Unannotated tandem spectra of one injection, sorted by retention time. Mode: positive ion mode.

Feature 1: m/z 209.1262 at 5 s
(194.096, 34) | (179.083, 49) | (164.052, 49) | (152.063, 50) | (151.981, 31) | (146.056, 29) | (139.056, 80) | (138.085, 51) | (134.930, 30) | (134.895, 100) | (130.908, 37) | (123.064, 67) | (121.089, 80) | (118.071, 96) | (110.093, 75) | (108.068, 26) | (108.036, 55) | (107.061, 26)

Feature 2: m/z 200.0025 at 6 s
(196.851, 16) | (145.073, 18) | (133.088, 9) | (130.060, 21) | (126.982, 11) | (126.939, 20) | (122.118, 10) | (121.090, 32) | (116.916, 20) | (115.975, 14) | (115.076, 9) | (114.982, 28) | (113.968, 13) | (112.954, 24) | (107.072, 12) | (105.068, 57) | (101.001, 9) | (100.930, 100)

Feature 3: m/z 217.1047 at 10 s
(176.065, 29) | (158.100, 31) | (156.071, 46) | (145.093, 42) | (138.944, 33) | (136.933, 32) | (134.926, 23) | (133.055, 47) | (129.063, 33) | (119.079, 59) | (118.919, 73) | (117.066, 27) | (114.946, 30) | (112.971, 43) | (108.052, 38) | (102.036, 39) | (100.936, 100) | (100.015, 46)

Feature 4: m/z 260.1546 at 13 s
(185.118, 27) | (154.062, 34) | (149.093, 51) | (145.030, 28) | (136.869, 41) | (135.103, 28) | (127.880, 33) | (124.964, 37) | (123.081, 31) | (121.950, 45) | (114.958, 42) | (112.964, 51) | (109.071, 100) | (105.068, 33) | (101.948, 31) | (101.057, 32) | (100.971, 25) | (100.932, 36)

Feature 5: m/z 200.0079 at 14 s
(153.185, 16) | (153.070, 69) | (140.102, 23) | (132.071, 25) | (130.060, 81) | (129.060, 31) | (116.048, 21) | (114.953, 100) | (114.051, 25) | (113.962, 37) | (112.965, 30) | (111.960, 43) | (108.114, 18) | (108.054, 92) | (105.066, 18) | (104.019, 19) | (102.935, 20) | (100.932, 86)

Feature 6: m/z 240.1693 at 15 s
(178.112, 22) | (170.093, 25) | (166.905, 21) | (158.089, 24) | (155.115, 44) | (152.894, 20) | (123.074, 18) | (116.993, 23) | (115.982, 40) | (114.985, 25) | (112.958, 18) | (111.102, 22) | (110.097, 100) | (108.964, 21) | (108.041, 24) | (101.921, 33) | (100.960, 27) | (100.933, 83)

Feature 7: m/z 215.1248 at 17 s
(155.074, 35) | (146.107, 41) | (144.912, 58) | (133.951, 29) | (133.922, 63) | (130.976, 43) | (128.015, 63) | (124.968, 53) | (122.963, 75) | (116.051, 56) | (112.965, 30) | (108.076, 65) | (108.048, 100) | (106.972, 33) | (106.943, 34) | (105.074, 33) | (103.055, 28) | (102.957, 49)

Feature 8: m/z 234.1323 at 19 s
(182.078, 16) | (152.896, 40) | (148.912, 29) | (136.893, 23) | (134.894, 100) | (121.088, 27) | (120.914, 21) | (118.915, 35) | (117.057, 15) | (116.990, 28) | (116.969, 22) | (112.963, 23) | (111.080, 57) | (108.084, 14) | (105.060, 20) | (105.028, 20) | (101.954, 23) | (100.969, 18)

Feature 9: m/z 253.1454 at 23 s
(179.073, 48) | (140.953, 25) | (139.030, 35) | (137.064, 34) | (136.091, 31) | (132.076, 27) | (131.047, 31) | (130.020, 24) | (123.003, 25) | (120.960, 26) | (119.076, 38) | (117.064, 47) | (116.991, 100) | (114.953, 48) | (113.952, 35) | (109.070, 29) | (104.958, 33) | (101.958, 58)

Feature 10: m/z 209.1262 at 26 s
(174.863, 30) | (155.049, 45) | (146.100, 49) | (140.047, 59) | (135.043, 100) | (134.892, 32) | (132.903, 53) | (121.090, 33) | (120.972, 35) | (119.082, 70) | (117.072, 33) | (115.004, 37) | (113.937, 31) | (112.928, 42) | (111.104, 30) | (111.078, 39) | (107.051, 37) | (102.996, 47)

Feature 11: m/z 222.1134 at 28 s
(177.051, 23) | (164.110, 13) | (161.109, 10) | (148.047, 16) | (147.095, 18) | (121.086, 29) | (120.059, 41) | (119.052, 19) | (117.067, 10) | (117.028, 11) | (116.994, 44) | (115.052, 21) | (107.052, 40) | (104.064, 10) | (103.101, 12) | (103.056, 100) | (102.993, 17) | (100.929, 19)

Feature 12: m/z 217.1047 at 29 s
(185.103, 29) | (160.103, 44) | (142.069, 31) | (136.935, 29) | (135.926, 21) | (135.099, 34) | (132.078, 67) | (123.010, 30) | (118.920, 26) | (117.045, 24) | (114.065, 25) | (113.921, 25) | (113.902, 33) | (109.097, 40) | (108.051, 21) | (102.033, 84) | (100.954, 50) | (100.928, 100)

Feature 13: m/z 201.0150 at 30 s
(188.097, 70) | (178.955, 35) | (158.082, 59) | (146.135, 31) | (146.100, 97) | (143.067, 32) | (140.864, 30) | (130.907, 40) | (123.089, 46) | (122.013, 100) | (118.063, 49) | (117.043, 59) | (114.038, 32) | (113.960, 29) | (109.953, 29) | (107.084, 55) | (100.960, 81) | (100.927, 63)

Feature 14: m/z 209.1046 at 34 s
(164.115, 53) | (149.025, 64) | (148.111, 56) | (144.869, 23) | (134.891, 34) | (133.894, 32) | (129.930, 27) | (123.051, 100) | (120.951, 90) | (116.986, 67) | (116.048, 37) | (115.953, 26) | (108.066, 42) | (107.048, 25) | (106.064, 30) | (105.031, 59) | (103.072, 36) | (102.953, 73)

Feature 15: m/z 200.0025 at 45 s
(156.051, 50) | (154.059, 41) | (134.099, 52) | (128.875, 50) | (128.068, 51) | (120.957, 100) | (116.055, 26) | (113.965, 37) | (113.054, 37) | (112.965, 59) | (109.059, 52) | (107.043, 41) | (105.076, 31) | (103.932, 25) | (103.054, 91) | (102.938, 30) | (102.887, 64) | (100.926, 46)

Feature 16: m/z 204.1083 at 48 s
(161.115, 39) | (160.105, 55) | (152.056, 21) | (151.046, 50) | (146.097, 100) | (134.888, 20) | (134.076, 24) | (134.052, 27) | (132.086, 43) | (123.081, 30) | (118.083, 42) | (116.914, 29) | (109.059, 33) | (106.066, 21) | (102.991, 87) | (102.031, 77) | (101.970, 32) | (100.955, 22)

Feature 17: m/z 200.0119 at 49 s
(161.194, 39) | (154.881, 18) | (153.052, 35) | (146.071, 19) | (145.092, 20) | (132.082, 60) | (130.898, 20) | (129.063, 37) | (127.900, 17) | (127.870, 45) | (122.944, 46) | (120.952, 50) | (118.063, 18) | (117.046, 53) | (113.966, 100) | (108.058, 24) | (102.972, 26) | (100.933, 58)

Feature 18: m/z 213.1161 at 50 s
(170.012, 24) | (162.899, 23) | (152.091, 16) | (152.056, 20) | (144.040, 29) | (141.028, 52) | (131.927, 44) | (128.060, 31) | (123.087, 36) | (123.046, 35) | (121.962, 18) | (120.949, 100) | (109.975, 16) | (109.066, 82) | (106.955, 14) | (104.952, 27) | (103.960, 16) | (100.921, 14)

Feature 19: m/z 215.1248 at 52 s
(165.995, 50) | (144.087, 52) | (133.942, 100) | (128.015, 55) | (127.861, 31) | (123.081, 28) | (122.951, 48) | (122.934, 63) | (122.070, 33) | (118.932, 68) | (115.055, 35) | (109.106, 30) | (107.892, 35) | (104.957, 23) | (101.970, 29) | (101.954, 38) | (100.968, 52) | (100.926, 57)

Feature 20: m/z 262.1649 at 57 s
(218.116, 80) | (183.913, 94) | (167.868, 46) | (166.062, 45) | (163.958, 51) | (142.950, 50) | (128.987, 62) | (123.087, 100) | (123.042, 58) | (120.951, 50) | (120.907, 62) | (120.085, 61) | (117.003, 52) | (115.980, 50) | (109.062, 47) | (105.068, 50) | (102.993, 50) | (101.016, 45)

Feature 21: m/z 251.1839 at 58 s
(160.107, 56) | (152.920, 58) | (152.897, 40) | (141.067, 40) | (134.890, 74) | (127.052, 52) | (123.080, 65) | (120.973, 59) | (120.935, 45) | (119.085, 48) | (118.920, 65) | (116.994, 67) | (110.055, 50) | (107.050, 38) | (105.064, 37) | (103.085, 40) | (103.013, 39) | (100.931, 100)

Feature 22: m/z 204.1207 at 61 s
(160.155, 18) | (160.105, 62) | (154.073, 16) | (144.067, 18) | (136.034, 17) | (131.079, 18) | (131.055, 20) | (130.034, 29) | (120.996, 18) | (119.062, 21) | (118.103, 23) | (118.061, 34) | (116.977, 13) | (114.991, 20) | (114.940, 33) | (102.032, 100) | (100.978, 14) | (100.925, 50)

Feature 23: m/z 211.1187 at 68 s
(185.071, 16) | (166.084, 20) | (150.089, 32) | (145.040, 25) | (136.929, 21) | (134.891, 21) | (123.054, 100) | (121.946, 29) | (120.953, 67) | (120.085, 23) | (115.057, 56) | (113.961, 20) | (112.070, 47) | (109.095, 25) | (109.068, 46) | (108.962, 15) | (108.915, 27) | (103.061, 23)

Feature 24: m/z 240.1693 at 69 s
(194.053, 35) | (156.117, 29) | (155.115, 38) | (136.929, 29) | (134.892, 31) | (130.070, 51) | (123.043, 30) | (120.954, 37) | (119.084, 45) | (118.991, 49) | (116.991, 100) | (114.983, 54) | (112.969, 27) | (110.094, 93) | (106.064, 36) | (104.957, 37) | (104.921, 27) | (100.929, 50)

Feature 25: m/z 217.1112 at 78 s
(185.103, 31) | (146.098, 24) | (140.960, 39) | (138.868, 39) | (136.927, 25) | (121.946, 19) | (118.917, 66) | (113.963, 26) | (113.049, 17) | (112.988, 100) | (110.970, 72) | (108.955, 27) | (106.094, 29) | (106.068, 50) | (105.071, 36) | (102.026, 22) | (101.959, 16) | (100.933, 28)

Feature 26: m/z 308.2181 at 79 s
(263.946, 35) | (200.884, 45) | (195.071, 52) | (188.900, 36) | (180.089, 37) | (153.972, 37) | (144.916, 47) | (136.921, 81) | (130.091, 33) | (123.076, 100) | (121.079, 52) | (114.941, 33) | (114.087, 31) | (113.057, 31) | (112.109, 87) | (102.097, 35) | (100.929, 72) | (100.073, 35)

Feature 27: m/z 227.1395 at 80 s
(172.110, 16) | (153.057, 22) | (134.896, 21) | (131.089, 27) | (126.993, 27) | (123.088, 33) | (123.051, 18) | (121.064, 27) | (117.064, 22) | (114.029, 29) | (112.965, 26) | (111.043, 41) | (110.078, 23) | (108.960, 19) | (107.043, 36) | (105.071, 33) | (100.956, 100) | (100.933, 75)

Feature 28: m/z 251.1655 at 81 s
(188.116, 50) | (177.050, 37) | (176.047, 45) | (154.071, 38) | (137.068, 39) | (136.922, 45) | (136.006, 68) | (135.085, 58) | (134.894, 71) | (128.060, 42) | (121.061, 38) | (119.103, 44) | (119.081, 100) | (116.986, 63) | (116.915, 42) | (107.077, 49) | (103.062, 36) | (102.990, 36)

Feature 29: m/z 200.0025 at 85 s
(139.056, 13) | (136.059, 54) | (133.890, 18) | (128.871, 10) | (123.083, 12) | (116.865, 11) | (114.982, 16) | (114.950, 16) | (112.964, 65) | (112.112, 26) | (111.880, 14) | (110.093, 22) | (109.971, 15) | (109.098, 13) | (101.929, 19) | (101.020, 18) | (100.935, 100) | (100.055, 12)

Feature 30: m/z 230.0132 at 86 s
(157.035, 9) | (148.942, 13) | (139.079, 9) | (134.896, 13) | (133.930, 8) | (132.960, 7) | (131.926, 6) | (125.062, 6) | (115.952, 7) | (114.942, 7) | (112.966, 12) | (112.898, 29) | (109.070, 10) | (105.958, 7) | (104.957, 14) | (101.056, 8) | (101.023, 8) | (100.934, 100)

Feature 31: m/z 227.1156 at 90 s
(170.922, 4) | (151.014, 15) | (146.122, 4) | (128.120, 7) | (128.017, 6) | (122.066, 9) | (118.903, 4) | (114.031, 13) | (111.982, 8) | (110.149, 9) | (110.069, 100) | (103.017, 4) | (102.980, 13) | (102.954, 17) | (101.977, 8) | (101.935, 4) | (100.992, 13) | (100.954, 54)

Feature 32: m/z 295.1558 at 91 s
(295.152, 28) | (244.978, 25) | (218.116, 15) | (209.837, 14) | (193.133, 14) | (193.096, 42) | (190.009, 17) | (180.111, 17) | (174.111, 33) | (166.102, 36) | (148.088, 75) | (142.919, 17) | (135.867, 34) | (133.080, 100) | (122.085, 35) | (122.057, 15) | (116.076, 16) | (114.052, 41)

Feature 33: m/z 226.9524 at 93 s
(222.016, 15) | (207.986, 15) | (168.969, 15) | (154.088, 16) | (136.851, 14) | (131.853, 14) | (128.970, 16) | (128.925, 35) | (112.049, 58) | (111.881, 14) | (111.074, 34) | (110.071, 100) | (104.955, 14)

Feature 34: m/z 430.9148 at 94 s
(306.842, 5) | (233.076, 6) | (232.906, 14) | (208.996, 6) | (202.080, 4) | (202.043, 7) | (200.037, 8) | (191.070, 4) | (190.005, 4) | (182.893, 7) | (176.035, 6) | (166.005, 4) | (164.918, 98) | (160.031, 4) | (159.973, 4) | (159.090, 4) | (158.964, 100) | (101.021, 5)

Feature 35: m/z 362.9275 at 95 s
(235.118, 36) | (200.041, 26) | (196.069, 17) | (191.075, 25) | (189.991, 23) | (186.916, 43) | (185.036, 31) | (180.889, 22) | (177.062, 30) | (177.015, 24) | (176.963, 21) | (166.926, 54) | (164.917, 100) | (159.045, 54) | (133.106, 21) | (117.997, 26) | (106.000, 16) | (104.989, 26)

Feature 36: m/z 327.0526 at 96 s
(249.065, 6) | (200.042, 7) | (193.919, 10) | (192.044, 15) | (191.074, 100) | (177.055, 12) | (169.982, 8) | (153.981, 9) | (152.067, 8) | (141.069, 10) | (140.068, 22) | (134.020, 19) | (132.017, 7) | (127.022, 6) | (124.938, 7) | (120.014, 8) | (117.039, 9) | (104.992, 95)

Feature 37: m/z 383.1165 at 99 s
(204.052, 10) | (203.054, 100) | (192.052, 5) | (191.075, 6) | (191.035, 6) | (173.091, 6) | (164.921, 7) | (158.035, 5) | (157.041, 7) | (156.044, 10) | (150.015, 10) | (142.069, 8) | (140.068, 46) | (136.050, 6) | (134.021, 10) | (122.073, 10) | (120.002, 18) | (112.058, 7)

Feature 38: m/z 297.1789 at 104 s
(210.107, 15) | (193.107, 8) | (181.107, 9) | (180.100, 76) | (164.110, 8) | (164.068, 27) | (162.109, 9) | (158.117, 100) | (143.117, 15) | (140.064, 44) | (138.049, 11) | (136.109, 16) | (126.119, 13) | (126.057, 65) | (121.087, 12) | (112.959, 21) | (102.974, 13) | (102.084, 13)

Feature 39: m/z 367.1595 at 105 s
(194.018, 8) | (193.041, 6) | (191.196, 4) | (191.048, 41) | (173.032, 19) | (164.934, 9) | (154.969, 7) | (143.121, 5) | (141.067, 8) | (140.159, 5) | (140.066, 100) | (137.021, 8) | (136.007, 6) | (135.003, 24) | (134.029, 6) | (132.989, 8) | (117.065, 6) | (108.041, 4)

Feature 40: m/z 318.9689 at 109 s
(315.021, 10) | (178.128, 7) | (177.051, 8) | (162.116, 31) | (154.968, 100) | (145.110, 6) | (144.088, 6) | (140.067, 9) | (138.082, 5) | (135.084, 8) | (134.095, 12) | (126.974, 10) | (113.959, 8) | (112.960, 53) | (104.995, 5) | (104.051, 6) | (103.035, 17) | (102.094, 7)

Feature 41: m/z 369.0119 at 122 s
(221.112, 9) | (210.870, 9) | (166.987, 10) | (165.912, 9) | (164.922, 100) | (144.098, 9) | (142.948, 12) | (141.058, 10) | (140.068, 14) | (135.003, 18) | (133.096, 25) | (130.973, 12) | (120.082, 12) | (118.081, 11) | (115.053, 11) | (110.068, 11) | (105.086, 14) | (105.067, 25)

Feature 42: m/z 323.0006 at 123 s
(262.154, 21) | (207.093, 49) | (172.052, 22) | (171.067, 29) | (170.058, 19) | (169.958, 19) | (164.923, 93) | (147.004, 60) | (142.937, 100) | (137.003, 24) | (136.926, 42) | (132.043, 32) | (124.937, 19) | (116.967, 27) | (114.996, 27) | (114.950, 33) | (113.984, 32) | (106.026, 30)

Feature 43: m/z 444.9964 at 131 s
(271.061, 5) | (253.126, 4) | (243.051, 4) | (227.082, 5) | (216.011, 4) | (191.986, 4) | (189.077, 9) | (188.069, 52) | (188.010, 6) | (170.055, 4) | (164.916, 4) | (159.088, 8) | (156.008, 6) | (147.062, 14) | (146.058, 100) | (144.079, 22) | (142.941, 9) | (118.066, 16)

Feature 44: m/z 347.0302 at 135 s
(231.872, 12) | (229.053, 22) | (225.059, 14) | (206.096, 22) | (188.073, 23) | (188.021, 14) | (185.088, 14) | (181.101, 14) | (166.918, 15) | (152.902, 15) | (146.059, 100) | (143.057, 16) | (142.057, 17) | (130.063, 48) | (119.085, 16) | (118.088, 32) | (118.059, 61) | (115.964, 18)

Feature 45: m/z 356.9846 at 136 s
(235.059, 19) | (199.039, 16) | (196.943, 17) | (188.015, 100) | (185.998, 19) | (181.006, 16) | (169.042, 14) | (165.060, 15) | (165.043, 21) | (150.927, 16) | (146.975, 15) | (146.056, 18) | (139.006, 18) | (136.934, 20) | (120.036, 16) | (118.088, 39) | (116.068, 19) | (107.086, 14)

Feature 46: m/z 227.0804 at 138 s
(171.016, 24) | (156.058, 28) | (139.083, 17) | (133.903, 15) | (132.893, 16) | (123.079, 26) | (122.095, 14) | (118.933, 13) | (113.102, 17) | (112.968, 20) | (112.048, 100) | (109.032, 17) | (107.052, 39) | (105.069, 75) | (103.047, 14) | (101.927, 27) | (100.960, 29) | (100.929, 33)

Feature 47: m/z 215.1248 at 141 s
(174.100, 58) | (172.065, 59) | (159.137, 29) | (159.095, 71) | (144.994, 31) | (144.895, 54) | (144.080, 99) | (138.943, 100) | (133.925, 39) | (132.045, 44) | (130.064, 54) | (126.096, 48) | (125.011, 31) | (117.052, 73) | (114.981, 30) | (105.068, 89) | (102.943, 30) | (100.967, 42)

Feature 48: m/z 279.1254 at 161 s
(177.115, 6) | (158.080, 10) | (150.978, 7) | (148.939, 7) | (147.059, 12) | (146.060, 100) | (136.922, 11) | (136.071, 13) | (132.071, 6) | (132.040, 9) | (130.027, 7) | (121.103, 6) | (121.081, 9) | (120.083, 28) | (120.041, 9) | (118.067, 17) | (114.946, 9) | (103.051, 9)

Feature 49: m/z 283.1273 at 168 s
(160.836, 46) | (153.904, 48) | (152.905, 55) | (141.050, 49) | (136.924, 64) | (136.068, 60) | (130.068, 100) | (125.108, 57) | (125.055, 52) | (120.088, 77) | (117.964, 46) | (116.973, 54) | (115.054, 70) | (111.045, 70) | (110.996, 85) | (110.067, 55) | (109.066, 75) | (105.022, 85)

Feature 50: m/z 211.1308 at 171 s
(168.074, 18) | (166.060, 24) | (152.906, 25) | (140.048, 18) | (137.118, 29) | (134.890, 25) | (133.913, 25) | (123.089, 51) | (123.046, 22) | (120.958, 21) | (115.053, 42) | (111.079, 19) | (109.068, 36) | (107.045, 100) | (106.065, 31) | (105.069, 24) | (105.028, 23) | (100.933, 18)

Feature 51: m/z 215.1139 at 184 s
(169.980, 45) | (159.133, 44) | (159.104, 96) | (155.864, 50) | (152.020, 66) | (151.861, 55) | (142.030, 39) | (132.054, 42) | (131.071, 53) | (131.048, 79) | (123.961, 85) | (119.087, 100) | (118.926, 31) | (116.056, 83) | (114.948, 72) | (113.058, 50) | (102.011, 36) | (100.013, 30)

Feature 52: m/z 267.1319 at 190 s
(176.066, 59) | (176.022, 41) | (158.066, 81) | (152.894, 60) | (150.053, 40) | (149.102, 60) | (148.070, 63) | (137.074, 36) | (132.992, 35) | (128.943, 65) | (123.083, 40) | (121.062, 59) | (120.955, 100) | (118.991, 54) | (114.996, 76) | (110.992, 95) | (109.068, 44) | (107.046, 57)

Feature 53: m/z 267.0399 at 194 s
(167.014, 34) | (161.124, 18) | (152.896, 41) | (144.909, 23) | (137.092, 33) | (134.887, 21) | (123.079, 30) | (119.081, 18) | (119.007, 32) | (112.921, 27) | (111.083, 25) | (110.989, 100) | (109.062, 25) | (107.083, 24) | (107.044, 31) | (105.035, 37) | (102.937, 26) | (101.009, 20)

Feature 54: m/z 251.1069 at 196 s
(174.053, 8) | (160.107, 9) | (152.899, 13) | (152.125, 8) | (147.058, 9) | (146.059, 100) | (133.043, 8) | (132.041, 17) | (131.085, 9) | (129.063, 8) | (128.051, 16) | (120.946, 8) | (120.047, 47) | (118.066, 19) | (117.075, 11) | (116.995, 15) | (111.045, 10) | (104.048, 8)

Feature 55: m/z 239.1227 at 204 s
(204.039, 45) | (180.125, 22) | (130.062, 22) | (127.051, 24) | (123.074, 61) | (121.102, 22) | (121.034, 22) | (117.067, 35) | (112.965, 32) | (111.096, 37) | (111.012, 29) | (110.099, 100) | (108.079, 28) | (105.078, 28) | (103.058, 21) | (102.986, 29) | (102.029, 25) | (101.965, 29)

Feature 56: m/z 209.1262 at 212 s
(207.084, 31) | (167.069, 34) | (166.101, 25) | (146.063, 65) | (142.053, 61) | (141.056, 42) | (138.132, 24) | (134.891, 37) | (127.056, 24) | (126.944, 24) | (120.946, 28) | (119.076, 37) | (118.917, 26) | (117.069, 31) | (116.054, 64) | (109.060, 30) | (106.063, 38) | (105.068, 100)

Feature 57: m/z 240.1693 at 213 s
(178.893, 21) | (163.031, 22) | (140.051, 47) | (139.077, 25) | (126.138, 20) | (124.072, 21) | (123.082, 32) | (121.081, 23) | (120.952, 34) | (116.994, 20) | (112.107, 32) | (112.081, 22) | (111.098, 20) | (110.094, 100) | (109.097, 22) | (105.067, 18) | (101.026, 20) | (100.931, 23)

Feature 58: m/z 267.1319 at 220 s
(156.092, 69) | (147.121, 42) | (137.082, 42) | (130.074, 39) | (128.960, 40) | (123.076, 79) | (123.042, 61) | (121.098, 75) | (121.030, 36) | (120.952, 40) | (118.915, 100) | (113.045, 47) | (110.989, 44) | (106.022, 51) | (103.055, 50) | (101.970, 60) | (100.969, 48) | (100.031, 62)

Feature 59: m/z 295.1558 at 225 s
(188.020, 48) | (182.074, 55) | (176.044, 49) | (164.046, 61) | (162.826, 52) | (160.912, 58) | (146.094, 67) | (146.051, 41) | (136.933, 49) | (130.090, 43) | (129.949, 48) | (128.938, 49) | (123.111, 64) | (114.950, 73) | (112.046, 40) | (109.036, 46) | (107.084, 100) | (107.050, 50)

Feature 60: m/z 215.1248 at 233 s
(184.111, 37) | (157.055, 33) | (141.037, 40) | (133.926, 78) | (123.077, 100) | (120.978, 37) | (116.054, 68) | (115.942, 30) | (115.059, 58) | (114.949, 66) | (113.967, 51) | (111.045, 52) | (109.098, 50) | (109.061, 55) | (108.052, 30) | (107.079, 38) | (106.971, 38) | (100.925, 31)

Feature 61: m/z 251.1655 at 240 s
(169.069, 32) | (148.029, 34) | (147.073, 43) | (146.054, 82) | (136.072, 37) | (134.894, 99) | (131.080, 42) | (128.047, 44) | (120.048, 39) | (119.083, 60) | (118.062, 44) | (116.994, 81) | (115.052, 35) | (114.939, 56) | (107.083, 61) | (105.068, 100) | (104.113, 36) | (103.055, 35)

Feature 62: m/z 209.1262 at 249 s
(167.049, 20) | (165.060, 21) | (156.057, 23) | (135.089, 25) | (133.058, 30) | (121.142, 22) | (121.110, 41) | (121.083, 68) | (120.955, 47) | (119.084, 27) | (118.025, 38) | (116.989, 67) | (110.892, 28) | (108.113, 25) | (108.077, 79) | (107.053, 100) | (105.068, 31) | (105.038, 60)

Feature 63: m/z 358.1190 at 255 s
(214.832, 41) | (208.922, 46) | (203.895, 37) | (190.937, 47) | (183.060, 100) | (180.860, 33) | (179.033, 34) | (176.989, 71) | (171.997, 44) | (164.864, 42) | (152.902, 33) | (149.000, 32) | (139.071, 28) | (126.056, 46) | (122.068, 40) | (119.084, 33) | (112.969, 45) | (107.088, 52)

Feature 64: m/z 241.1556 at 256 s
(155.115, 43) | (140.947, 35) | (138.959, 45) | (128.060, 76) | (123.078, 74) | (122.102, 27) | (116.993, 34) | (114.960, 28) | (113.961, 24) | (110.095, 72) | (110.062, 27) | (109.087, 36) | (109.062, 55) | (107.079, 73) | (107.015, 28) | (105.071, 100) | (100.969, 35) | (100.932, 32)

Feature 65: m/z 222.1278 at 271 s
(150.062, 11) | (147.099, 10) | (146.094, 23) | (135.047, 18) | (122.059, 9) | (121.087, 35) | (120.059, 71) | (119.078, 9) | (119.048, 28) | (118.977, 11) | (118.043, 22) | (115.053, 18) | (107.050, 34) | (104.063, 9) | (103.119, 13) | (103.055, 100) | (102.996, 24) | (102.044, 16)

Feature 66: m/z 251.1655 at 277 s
(177.073, 39) | (148.904, 45) | (145.081, 48) | (145.058, 48) | (142.073, 52) | (135.968, 47) | (134.889, 45) | (129.073, 48) | (123.081, 62) | (121.094, 94) | (119.084, 88) | (116.998, 47) | (116.059, 63) | (115.026, 51) | (114.029, 61) | (107.084, 100) | (105.066, 74) | (103.013, 48)

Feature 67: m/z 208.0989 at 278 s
(189.815, 3) | (160.065, 4) | (148.077, 4) | (135.100, 5) | (122.063, 11) | (121.084, 21) | (120.082, 62) | (115.053, 11) | (108.082, 6) | (108.038, 3) | (107.060, 16) | (106.073, 8) | (104.096, 4) | (104.054, 12) | (103.140, 4) | (103.054, 100) | (102.997, 5) | (102.031, 9)

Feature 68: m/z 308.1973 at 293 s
(227.150, 43) | (196.133, 100) | (165.088, 44) | (164.956, 36) | (156.100, 20) | (144.090, 25) | (136.968, 23) | (130.995, 20) | (130.097, 20) | (128.939, 21) | (123.086, 23) | (123.056, 21) | (121.065, 46) | (119.040, 25) | (118.913, 29) | (118.083, 19) | (118.063, 38) | (102.950, 21)

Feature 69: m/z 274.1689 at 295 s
(174.951, 74) | (156.937, 47) | (149.060, 38) | (140.962, 67) | (139.072, 77) | (134.890, 49) | (132.899, 51) | (123.118, 62) | (123.076, 41) | (121.101, 49) | (119.081, 50) | (114.983, 63) | (113.962, 79) | (113.057, 44) | (112.993, 58) | (111.082, 56) | (109.096, 44) | (109.068, 100)

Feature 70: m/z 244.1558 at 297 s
(170.058, 48) | (159.090, 61) | (144.066, 33) | (143.075, 37) | (142.063, 61) | (132.082, 97) | (130.068, 56) | (123.082, 82) | (121.059, 45) | (120.952, 63) | (120.909, 44) | (119.082, 36) | (118.066, 100) | (117.059, 52) | (111.045, 36) | (105.072, 76) | (103.955, 41) | (100.933, 73)

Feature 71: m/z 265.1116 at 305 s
(197.069, 30) | (175.137, 36) | (151.052, 46) | (147.113, 42) | (144.078, 50) | (143.002, 38) | (136.918, 30) | (134.095, 75) | (129.072, 43) | (122.939, 33) | (120.951, 57) | (118.922, 100) | (116.996, 33) | (114.981, 41) | (111.047, 35) | (109.067, 43) | (104.956, 48) | (102.036, 40)

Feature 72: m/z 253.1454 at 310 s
(207.145, 29) | (182.046, 55) | (179.080, 28) | (164.055, 31) | (153.059, 36) | (148.072, 88) | (137.094, 54) | (134.095, 57) | (133.071, 28) | (132.900, 35) | (127.043, 37) | (119.005, 33) | (116.996, 100) | (111.077, 46) | (111.045, 74) | (105.066, 61) | (102.067, 30) | (101.972, 30)

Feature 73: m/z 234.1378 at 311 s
(173.119, 34) | (160.075, 42) | (158.094, 92) | (146.095, 55) | (145.088, 56) | (134.891, 57) | (131.047, 54) | (130.954, 39) | (119.075, 36) | (118.918, 53) | (116.983, 100) | (114.976, 60) | (111.080, 88) | (107.086, 36) | (106.069, 55) | (105.072, 43) | (102.995, 56) | (100.930, 38)

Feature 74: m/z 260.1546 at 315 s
(187.097, 57) | (150.105, 35) | (135.070, 48) | (123.085, 38) | (122.939, 30) | (121.090, 33) | (121.061, 34) | (119.073, 32) | (118.972, 42) | (114.946, 34) | (110.996, 32) | (109.062, 42) | (108.085, 44) | (107.081, 33) | (106.074, 71) | (105.067, 94) | (100.960, 42) | (100.934, 100)

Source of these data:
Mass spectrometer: 6530 QTOF/MS
Sample: run type: blank
Data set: sildenafil oral dosing in vivo data at rat, mouse
